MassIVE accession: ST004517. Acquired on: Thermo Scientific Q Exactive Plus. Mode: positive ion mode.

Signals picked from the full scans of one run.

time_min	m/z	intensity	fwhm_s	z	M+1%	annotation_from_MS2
0.63	146.1650	1.9e7	5	1	7
0.64	99.5310	3.9e7	3	-	-
0.66	111.0389	7.0e6	3	-	-
0.68	110.0085	2.8e8	4	1	3
0.68	90.5258	2.7e8	3	1	0
0.68	241.9993	6.6e7	5	1	25
0.68	216.9505	4.5e7	3	1	12
0.68	257.9769	4.3e7	3	1	13
0.68	265.0153	3.5e7	5	1	27
0.68	111.0093	3.4e7	5	1	6
0.68	223.9888	2.6e7	5	1	25
0.68	83.0147	2.4e7	5	1	5
0.68	146.0296	1.7e7	5	1	11
0.68	86.9927	1.6e7	4	-	-
0.68	136.0079	1.3e7	4	-	-
0.68	218.9835	1.2e7	4	1	21
0.68	234.9610	1.1e7	3	1	12
0.68	273.9543	7.9e6	3	-	-
0.68	200.9727	7.8e6	5	1	24
0.68	105.0031	5.1e6	4	-	-
0.68	346.9081	4.9e6	3	-	-
0.68	369.9240	4.8e6	3	-	-
0.69	90.5257	4.5e8	3	1	0
0.69	125.9860	3.8e8	3	1	3
0.69	84.9597	3.7e8	2	1	1
0.69	151.0351	2.6e8	5	1	4
0.69	128.0190	2.2e8	5	1	3
0.69	82.0139	1.8e8	5	1	2
0.69	82.5372	1.8e8	5	1	2
0.69	99.5310	1.4e8	3	-	-
0.69	94.0449	1.4e8	4	1	1
0.69	167.0126	1.2e8	3	1	5
0.69	81.5207	1.1e8	3	-	-
0.69	143.9967	9.9e7	3	1	2
0.69	239.9663	7.8e7	3	1	14
0.69	91.5422	7.2e7	5	-	-
0.69	100.0242	6.3e7	5	1	2
0.69	123.0401	4.9e7	4	1	5
0.69	83.5359	4.5e7	5	-	-
0.69	214.9173	4.4e7	3	1	3
0.69	102.0337	3.9e7	2	-	-
0.69	83.0376	3.5e7	5	-	-
0.69	91.0274	3.1e7	3	-	-
0.69	198.9397	3.0e7	3	1	13
0.69	152.0359	3.0e7	5	1	7
0.69	86.0965	2.9e7	3	1	5
0.69	129.0198	2.7e7	3	1	9
0.69	102.9701	2.6e7	3	-	-
0.69	169.0456	2.2e7	5	1	11
0.69	255.9439	2.1e7	3	-	-
0.69	97.9912	2.0e7	3	-	-
0.69	95.0437	1.8e7	3	-	-
0.69	232.9280	1.7e7	3	-	-
0.69	83.0388	1.5e7	5	-	-
0.69	94.5453	1.5e7	3	-	-
0.69	103.1228	1.2e7	4	-	-
0.69	185.0232	1.2e7	3	1	4
0.69	280.9929	1.2e7	3	1	12
0.69	89.1073	1.1e7	5	-	-
0.69	92.5410	1.1e7	4	-	-
0.69	88.9525	1.0e7	3	-	-
0.69	100.0326	1.0e7	3	-	-
0.69	94.5466	9.1e6	3	-	-
0.69	101.0250	9.1e6	4	-	-
0.69	92.0426	8.2e6	5	-	-
0.69	103.0502	7.8e6	5	-	-
0.69	162.0072	7.1e6	3	-	-
0.69	328.8974	6.7e6	3	-	-
0.69	108.5362	6.7e6	3	-	-
0.69	124.0410	6.6e6	4	-	-
0.69	147.5159	5.8e6	3	-	-
0.69	91.0243	5.6e6	3	-	-
0.69	344.8751	5.6e6	3	-	-
0.69	141.0507	4.7e6	5	-	-
0.69	101.5275	4.5e6	3	-	-
0.69	171.9916	4.4e6	3	-	-
0.70	84.0808	6.6e7	2	1	11
0.70	188.1755	4.2e7	4	1	9	N1-Acetylspermidine, C9H21N3O [M+H]+
0.71	147.1126	5.4e8	3	1	6
0.71	130.0861	2.4e8	3	1	6
0.71	309.1653	1.7e8	3	1	13	fructosyl-lysine, C12H24N2O7 [M+H]+
0.71	84.0809	1.2e8	2	1	6
0.71	471.2178	3.7e7	3	1	20	C18H35N2O12+
0.71	146.0811	3.0e7	7	-	-	C6H12NO3+
0.71	255.0861	1.7e7	3	-	-
0.71	247.0975	1.4e7	3	2	28
0.71	129.1021	1.2e7	3	-	-
0.71	163.1076	1.1e7	3	-	-	5-hydroxylysine, C6H14N2O3 [M+H]+
0.71	123.0783	8.6e6	2	-	-
0.71	231.0651	7.1e6	3	-	-
0.71	137.0758	6.4e6	2	-	-
0.71	114.0730	5.4e6	2	-	-
0.72	175.1188	1.9e8	5	1	6	Arginine, C6H14N4O2 [M+H]+
0.72	189.1596	6.6e7	4	1	9	Nepsilon,nepsilon,nepsilon-trimethyllysine, C9H20N2O2 [M+H]+
0.72	156.0767	6.5e7	3	1	6	C6H10N3O2+
0.72	110.0712	1.0e7	3	-	-
0.73	213.0747	1.3e7	3	-	-
0.73	347.1213	4.9e6	4	-	-
0.75	262.0686	2.2e7	3	-	-
0.75	265.1116	1.1e7	2	-	-	C12H17N4OS+
